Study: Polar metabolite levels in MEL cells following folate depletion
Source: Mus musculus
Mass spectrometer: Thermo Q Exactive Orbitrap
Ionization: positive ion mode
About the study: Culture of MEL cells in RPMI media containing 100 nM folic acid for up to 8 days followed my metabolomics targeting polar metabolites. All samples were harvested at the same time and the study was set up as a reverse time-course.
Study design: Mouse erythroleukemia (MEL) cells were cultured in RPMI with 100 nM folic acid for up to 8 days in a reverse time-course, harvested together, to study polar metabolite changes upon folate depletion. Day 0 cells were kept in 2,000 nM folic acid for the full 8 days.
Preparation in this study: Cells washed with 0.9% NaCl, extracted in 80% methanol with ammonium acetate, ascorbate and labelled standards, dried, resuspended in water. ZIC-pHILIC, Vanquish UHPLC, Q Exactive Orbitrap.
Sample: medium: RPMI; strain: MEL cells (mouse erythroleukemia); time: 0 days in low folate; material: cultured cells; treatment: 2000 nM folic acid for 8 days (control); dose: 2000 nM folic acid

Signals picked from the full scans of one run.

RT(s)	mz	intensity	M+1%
116	350.217	2.3e5	-
116	317.279	2.2e5	-
116	406.243	2.2e5	-
116	221.138	2.1e5	-
116	272.185	2.0e5	-
116	429.370	2.0e5	-
116	274.164	2.0e5	-
116	270.206	2.0e5	-
116	542.323	1.9e5	-
116	302.232	1.8e5	-
116	569.342	1.8e5	-
116	360.201	1.8e5	-
116	454.328	1.8e5	-
116	335.222	1.7e5	-
116	276.126	1.5e5	-
116	275.148	1.5e5	-
116	390.212	1.5e5	-
116	362.326	1.5e5	-
116	345.274	1.4e5	-
116	450.306	1.4e5	-
116	480.344	7.0e5	-
116	346.258	3.0e5	-
116	288.180	2.7e5	-
116	416.248	7.7e4	-
116	536.334	6.1e4	-
117	264.180	6.3e5	-
117	608.386	6.3e5	-
117	229.199	5.9e5	-
117	113.060	5.9e5	-
117	219.122	5.1e5	-
117	192.138	4.7e5	-
117	517.330	3.5e5	-
117	408.222	3.3e5	-
117	173.081	2.5e5	-
117	297.058	2.3e5	-
117	372.222	2.3e5	-
117	904.587	2.3e5	-
117	255.158	2.2e5	-
117	418.243	2.0e5	-
117	329.316	1.9e5	-
117	440.313	1.9e5	-
117	295.211	1.7e5	-
117	286.201	1.3e5	-
118	518.320	6.6e5	39
118	276.138	3.6e5	-
118	262.147	2.7e5	-
119	482.324	7.9e5	25
119	330.336	6.8e5	-
119	371.326	4.7e5	-
119	316.211	2.9e5	-
119	296.243	2.9e5	-
119	260.131	2.7e5	-
119	466.292	2.4e5	-
119	186.149	2.3e5	-
119	452.276	2.3e5	-
119	328.196	2.3e5	-
119	258.279	2.2e5	-
119	365.300	2.1e5	-
119	499.348	1.9e5	-
119	239.148	1.8e5	-
119	379.248	1.6e5	-
119	319.194	1.6e5	-
119	287.125	1.6e5	-
119	348.274	1.6e5	-
119	420.258	1.6e5	-
119	548.369	1.5e5	-
119	346.186	1.5e5	-
119	423.275	1.4e5	-
119	392.264	1.4e5	-
119	292.211	1.4e5	-
119	312.201	1.4e5	-
119	516.304	1.4e5	-
119	314.195	1.3e5	-
119	284.170	4.7e5	-
119	492.309	5.7e4	-
119	254.211	5.6e4	-
120	163.133	7.7e5	-
120	220.133	6.3e5	-
120	290.159	4.3e5	-
120	364.233	4.3e5	-
120	278.159	2.1e5	-
120	352.196	2.0e5	-
120	258.206	2.0e5	-
120	328.211	1.5e5	-
120	256.190	1.4e5	-
120	332.242	1.4e5	-
120	292.175	1.2e5	-
120	388.232	1.2e5	-
120	298.185	1.2e5	-
120	430.264	1.1e5	-
120	333.209	1.1e5	-
120	318.191	7.8e5	-
120	336.201	2.0e5	-
120	422.274	1.3e5	-
120	303.264	6.2e4	-
122	261.253	5.6e5	-
122	306.190	5.3e5	-
122	230.247	5.2e5	-
122	324.165	3.9e5	-
122	290.196	3.6e5	-
